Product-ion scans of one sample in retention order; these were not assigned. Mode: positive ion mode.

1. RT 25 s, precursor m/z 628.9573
m/z, Abundance %
136.937, 15
202.970, 10
218.944, 17
268.999, 14
284.973, 32
300.947, 43
351.098, 95
366.982, 12
448.972, 12
448.992, 9
464.948, 53
530.981, 13
546.958, 28
628.960, 100

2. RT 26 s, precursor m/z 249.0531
m/z, Abundance %
86.102, 3
118.121, 3
123.002, 2
136.070, 2
166.130, 4
166.952, 24
168.072, 2
189.012, 3
193.126, 3
200.095, 4
214.155, 6
232.128, 3
232.160, 4
249.052, 100

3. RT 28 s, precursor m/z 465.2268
m/z, Abundance %
88.111, 1
102.137, 1
186.990, 1
281.135, 1
300.944, 1
301.140, 12
383.126, 3
383.148, 2
383.174, 2
383.199, 2
430.221, 1
430.257, 5
433.205, 3
465.228, 100

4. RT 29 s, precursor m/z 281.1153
m/z, Abundance %
121.031, 4
122.033, 4
123.116, 9
149.022, 56
150.026, 78
151.028, 100
205.082, 6
206.087, 11
207.090, 24
208.131, 19
221.157, 4
239.156, 4
263.167, 6
264.202, 8

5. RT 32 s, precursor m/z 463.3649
m/z, Abundance %
88.113, 60
376.261, 12
463.364, 100

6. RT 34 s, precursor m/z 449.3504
m/z, Abundance %
74.098, 14
293.188, 1
302.182, 1
376.261, 11
449.349, 100

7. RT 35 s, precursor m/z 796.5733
m/z, Abundance %
376.257, 33
409.160, 37
410.164, 32
421.315, 100
796.575, 15

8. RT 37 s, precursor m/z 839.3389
m/z, Abundance %
88.113, 3
425.135, 8
453.168, 26
463.364, 85
464.368, 100
839.345, 6

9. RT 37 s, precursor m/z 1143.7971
m/z, Abundance %
376.260, 52
393.286, 93
751.512, 34
768.539, 100
1143.794, 31

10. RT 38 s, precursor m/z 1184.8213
m/z, Abundance %
434.312, 100
809.564, 43
1184.817, 27

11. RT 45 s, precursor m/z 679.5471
m/z, Abundance %
230.247, 3
304.301, 100
679.554, 12

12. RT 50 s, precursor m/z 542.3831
m/z, Abundance %
184.073, 11
230.247, 100
542.384, 13

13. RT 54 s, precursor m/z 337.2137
m/z, Abundance %
59.063, 88
216.950, 3
279.094, 5
319.196, 4
319.264, 3
337.214, 100

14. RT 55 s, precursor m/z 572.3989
m/z, Abundance %
149.025, 3
221.118, 6
230.247, 100
273.244, 2
274.273, 12
279.156, 3
294.206, 7
454.114, 8
511.212, 3
537.403, 4
555.340, 2
555.407, 3
555.441, 2
572.393, 20

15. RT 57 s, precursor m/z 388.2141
m/z, Abundance %
111.042, 12
129.056, 23
133.096, 7
163.074, 21
321.238, 19
339.225, 22
339.262, 9
353.273, 100
371.110, 9
371.219, 11
371.241, 24
371.262, 11
371.315, 60
388.214, 95

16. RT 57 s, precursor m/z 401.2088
m/z, Abundance %
59.062, 58
88.112, 49
89.116, 17
239.130, 5
296.965, 10
309.215, 4
341.081, 9
341.166, 6
341.190, 5
383.261, 7
383.328, 4
384.285, 4
384.311, 6
401.204, 100

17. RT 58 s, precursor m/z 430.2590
m/z, Abundance %
88.113, 99
115.076, 20
274.278, 4
313.140, 4
333.307, 7
363.278, 3
372.254, 12
377.309, 4
381.265, 4
395.249, 3
395.288, 3
413.228, 23
413.307, 12
430.263, 100

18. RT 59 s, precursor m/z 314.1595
m/z, Abundance %
65.040, 3
91.055, 85
92.057, 49
121.030, 3
149.022, 100
150.025, 67
205.085, 23
206.089, 30
233.226, 5
240.070, 5
243.217, 4
261.223, 7
279.231, 42
297.244, 36

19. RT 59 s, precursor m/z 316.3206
m/z, Abundance %
83.086, 3
95.087, 3
120.103, 3
123.117, 3
133.102, 2
245.227, 6
249.185, 5
253.252, 5
263.236, 10
267.198, 8
281.248, 73
299.225, 4
299.259, 30
316.321, 100

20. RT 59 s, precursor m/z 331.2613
m/z, Abundance %
91.055, 49
92.058, 31
105.071, 3
149.022, 73
150.026, 52
205.084, 21
206.088, 26
240.069, 6
295.236, 2
313.146, 4
313.249, 4
314.146, 100
314.253, 2
331.262, 51

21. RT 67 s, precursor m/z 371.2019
m/z, Abundance %
59.062, 100
129.053, 4
233.230, 2
250.984, 2
268.263, 12
274.273, 6
275.278, 44
279.237, 4
311.225, 2
312.219, 2
353.239, 3
353.269, 29
354.262, 3
354.299, 6

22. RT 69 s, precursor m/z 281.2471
m/z, Abundance %
98.975, 3
121.029, 4
122.032, 3
123.032, 3
149.023, 46
150.026, 78
151.028, 100
197.111, 3
205.084, 4
206.089, 8
207.091, 16
245.232, 6
263.242, 6
281.248, 13

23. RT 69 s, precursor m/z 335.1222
m/z, Abundance %
92.059, 1
149.022, 1
241.268, 1
242.278, 1
243.275, 2
252.208, 1
256.975, 2
318.202, 1
335.123, 100

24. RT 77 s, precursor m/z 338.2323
m/z, Abundance %
59.063, 100
60.065, 19
60.083, 22
149.020, 8
192.901, 6
254.150, 10
255.138, 5
255.154, 10
256.974, 8
279.199, 7
296.212, 18
321.200, 13
321.248, 18
338.230, 98

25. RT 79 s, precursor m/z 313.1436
m/z, Abundance %
91.054, 63
121.028, 2
149.022, 100
184.102, 2
205.086, 28
239.070, 4
268.262, 9
281.214, 3
295.228, 4
313.143, 42

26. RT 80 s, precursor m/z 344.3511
m/z, Abundance %
98.984, 3
215.025, 3
256.263, 3
267.229, 3
277.215, 11
295.226, 6
303.145, 3
309.246, 3
309.278, 8
327.005, 3
327.080, 42
327.203, 3
327.256, 9
344.352, 100

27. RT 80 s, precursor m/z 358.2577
m/z, Abundance %
115.038, 6
153.052, 4
179.105, 5
193.120, 14
221.115, 16
249.181, 7
253.143, 24
256.966, 12
277.175, 4
281.212, 36
309.205, 100
341.092, 37
341.267, 6
358.258, 25

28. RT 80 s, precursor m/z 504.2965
m/z, Abundance %
171.124, 2
174.132, 1
176.162, 1
201.169, 1
231.129, 2
271.228, 2
332.281, 2
361.276, 15
362.277, 13
363.281, 61
469.350, 6
486.294, 4
487.355, 5
504.300, 100

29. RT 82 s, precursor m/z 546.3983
m/z, Abundance %
133.085, 2
177.110, 1
184.073, 13
247.206, 2
291.233, 3
335.257, 2
403.233, 5
411.123, 1
485.204, 2
528.346, 2
529.190, 9
529.265, 1
529.373, 22
546.391, 100

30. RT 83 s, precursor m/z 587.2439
m/z, Abundance %
59.062, 9
184.070, 3
301.141, 3
390.247, 5
391.240, 6
392.253, 2
397.303, 2
459.261, 1
527.271, 1
569.286, 1
569.358, 2
570.383, 3
570.456, 3
587.241, 100

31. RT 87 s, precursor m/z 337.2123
m/z, Abundance %
59.063, 100
216.952, 2
254.157, 4
279.088, 4
320.247, 2
320.290, 2
337.213, 67

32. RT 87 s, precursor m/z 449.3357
m/z, Abundance %
59.063, 16
267.153, 4
268.167, 3
269.172, 3
308.305, 2
347.221, 2
366.218, 2
369.298, 10
376.243, 2
389.298, 3
396.296, 4
414.294, 5
431.403, 2
449.330, 100

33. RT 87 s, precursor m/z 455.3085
m/z, Abundance %
59.061, 4
165.086, 1
253.198, 5
258.255, 2
283.242, 5
313.271, 6
314.279, 30
379.300, 3
397.310, 20
414.269, 2
414.335, 21
437.294, 2
438.351, 6
455.310, 100

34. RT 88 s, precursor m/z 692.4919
m/z, Abundance %
184.073, 3
253.196, 6
283.243, 6
305.236, 2
379.298, 3
397.311, 40
413.276, 3
414.277, 4
414.335, 30
518.316, 5
563.205, 2
577.521, 31
675.474, 6
692.487, 100

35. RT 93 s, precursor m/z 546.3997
m/z, Abundance %
133.086, 5
146.982, 6
184.073, 26
291.229, 5
340.300, 5
341.282, 5
341.299, 7
403.225, 5
449.388, 5
486.261, 7
487.264, 32
529.368, 19
529.390, 8
546.394, 100

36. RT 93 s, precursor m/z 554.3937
m/z, Abundance %
104.107, 2
184.073, 12
478.332, 6
496.340, 100
554.391, 20

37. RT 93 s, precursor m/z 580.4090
m/z, Abundance %
184.072, 35
301.137, 4
302.146, 4
504.343, 4
522.356, 100
580.407, 20

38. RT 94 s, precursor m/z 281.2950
m/z, Abundance %
97.075, 2
121.029, 3
122.031, 2
123.032, 2
149.024, 37
150.026, 55
151.028, 69
205.082, 2
206.088, 4
207.093, 12
281.295, 100

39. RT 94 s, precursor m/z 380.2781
m/z, Abundance %
102.128, 100
149.024, 5
195.122, 15
205.087, 3
233.089, 3
251.050, 22
256.969, 2
279.159, 3
297.156, 7
320.269, 2
345.244, 3
363.171, 2
363.205, 3
363.310, 13

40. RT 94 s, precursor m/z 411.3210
m/z, Abundance %
59.063, 19
59.074, 2
84.084, 3
293.168, 4
293.183, 3
293.197, 3
313.279, 6
351.148, 3
351.216, 17
379.271, 5
393.260, 15
393.296, 8
393.332, 4
411.315, 100

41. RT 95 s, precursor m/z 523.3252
m/z, Abundance %
86.097, 2
125.000, 4
184.073, 100
185.076, 29
505.349, 12

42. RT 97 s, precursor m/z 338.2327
m/z, Abundance %
59.062, 100
60.064, 18
60.082, 28
69.075, 9
111.118, 7
149.023, 12
199.165, 7
233.158, 10
254.149, 7
255.129, 5
279.160, 5
296.149, 5
320.262, 8
321.251, 8

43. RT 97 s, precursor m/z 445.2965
m/z, Abundance %
59.063, 16
109.103, 5
121.102, 4
135.120, 6
149.128, 8
187.142, 5
205.197, 9
281.164, 8
301.139, 4
301.213, 100
319.222, 8
319.235, 15
400.251, 5
445.300, 70

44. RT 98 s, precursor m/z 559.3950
m/z, Abundance %
59.063, 11
59.072, 2
281.195, 2
292.160, 7
301.140, 5
418.310, 3
456.139, 3
499.262, 2
499.278, 3
501.238, 3
501.247, 2
501.344, 6
542.432, 3
559.395, 100

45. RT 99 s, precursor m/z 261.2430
m/z, Abundance %
98.975, 100
99.978, 26
107.066, 19
140.001, 25
141.007, 29
158.997, 52
159.033, 22
160.002, 25
160.037, 44
201.055, 18
220.094, 15
226.176, 19
242.970, 16
261.244, 58

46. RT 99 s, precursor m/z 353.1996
m/z, Abundance %
59.062, 3
74.099, 3
165.104, 2
293.179, 100
294.182, 4

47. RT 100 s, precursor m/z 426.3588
m/z, Abundance %
85.030, 8
88.113, 2
133.083, 2
323.310, 5
344.264, 2
367.197, 34
367.287, 2
368.201, 2
373.295, 2
385.154, 3
408.299, 2
409.335, 6
417.804, 3
426.355, 100

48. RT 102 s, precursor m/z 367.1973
m/z, Abundance %
84.082, 2
88.112, 56
89.116, 16
149.023, 3
205.087, 2
280.100, 3
284.158, 1
301.145, 3
309.181, 2
322.315, 6
335.250, 3
349.283, 2
349.314, 4
367.197, 100

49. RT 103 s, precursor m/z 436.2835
m/z, Abundance %
149.023, 27
261.045, 32
363.305, 63
375.178, 29
376.179, 78
376.197, 35
376.250, 24
376.314, 26
377.123, 100
395.101, 32
419.248, 51
419.306, 37
419.330, 36
419.346, 58

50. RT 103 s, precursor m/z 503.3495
m/z, Abundance %
59.062, 9
119.087, 1
164.009, 2
239.103, 10
301.142, 1
309.279, 1
340.289, 6
340.305, 2
362.268, 3
406.367, 2
423.375, 1
442.247, 1
460.247, 13
503.347, 100

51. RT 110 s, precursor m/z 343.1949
m/z, Abundance %
163.076, 3
283.262, 19
284.266, 89
301.141, 2
302.143, 11
343.194, 100

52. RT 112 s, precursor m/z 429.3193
m/z, Abundance %
59.062, 3
301.144, 3
309.275, 4
310.281, 15
328.230, 1
369.223, 3
383.320, 1
394.240, 2
394.337, 2
411.273, 2
411.317, 2
412.319, 2
412.344, 1
429.323, 100

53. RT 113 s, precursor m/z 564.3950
m/z, Abundance %
184.073, 43
268.298, 24
285.185, 2
286.310, 100
292.143, 3
399.329, 2
547.355, 3
547.377, 5
562.556, 3

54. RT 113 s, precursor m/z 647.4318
m/z, Abundance %
184.071, 15
254.253, 3
272.255, 12
272.265, 5
286.311, 4
293.175, 10
319.185, 2
335.119, 6
343.194, 100
368.248, 5
492.339, 3

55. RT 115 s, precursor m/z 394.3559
m/z, Abundance %
89.060, 5
116.141, 6
177.116, 4
195.121, 21
293.211, 3
303.184, 3
311.199, 5
334.163, 9
334.179, 5
359.249, 3
376.128, 3
376.316, 3
377.261, 100
377.327, 33

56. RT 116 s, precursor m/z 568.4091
m/z, Abundance %
184.072, 11
492.343, 6
510.355, 100
568.407, 15

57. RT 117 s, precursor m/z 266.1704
m/z, Abundance %
92.059, 3
101.057, 7
123.055, 4
137.062, 3
149.030, 11
150.023, 5
154.086, 7
165.000, 5
183.165, 4
206.080, 3
224.101, 16
224.143, 11
231.119, 14
266.172, 100

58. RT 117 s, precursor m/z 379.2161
m/z, Abundance %
57.073, 3
59.063, 6
101.109, 13
204.073, 4
214.956, 11
223.150, 5
232.076, 83
250.085, 90
257.002, 4
319.195, 100
361.285, 8
362.210, 13
362.230, 4
362.321, 3

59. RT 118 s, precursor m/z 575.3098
m/z, Abundance %
149.023, 66
150.025, 26
205.084, 37
206.086, 29
225.103, 4
279.159, 92
280.162, 100
280.199, 4
297.244, 66
301.142, 10
395.402, 7
473.248, 4
533.342, 4
575.317, 37

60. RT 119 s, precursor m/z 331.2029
m/z, Abundance %
91.055, 45
92.058, 19
98.984, 13
149.022, 63
150.027, 56
205.088, 22
206.087, 42
239.231, 8
240.069, 9
264.245, 7
313.258, 16
314.147, 100
314.290, 7
316.180, 21

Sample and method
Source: Mus musculus
Study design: Macrophages from wild type and RAGE knockout mice were left untreated or exposed to BSA control, palmitate plus oleate, or conditioned media from adipocytes treated with BSA or palmitate plus oleate. The study examines how fatty acids and genotype affect macrophage lipid levels, with 4 replicates per group.
Treatment: palmitate + oleate
Material: macrophages
Method: QTOF positive mode
Genotype: RAGE knockout
Dataset: Metabolomics Workbench ST000684 - GNPS - Effect of fatty acids on macrophage (wild type versus knockout) lipid levels
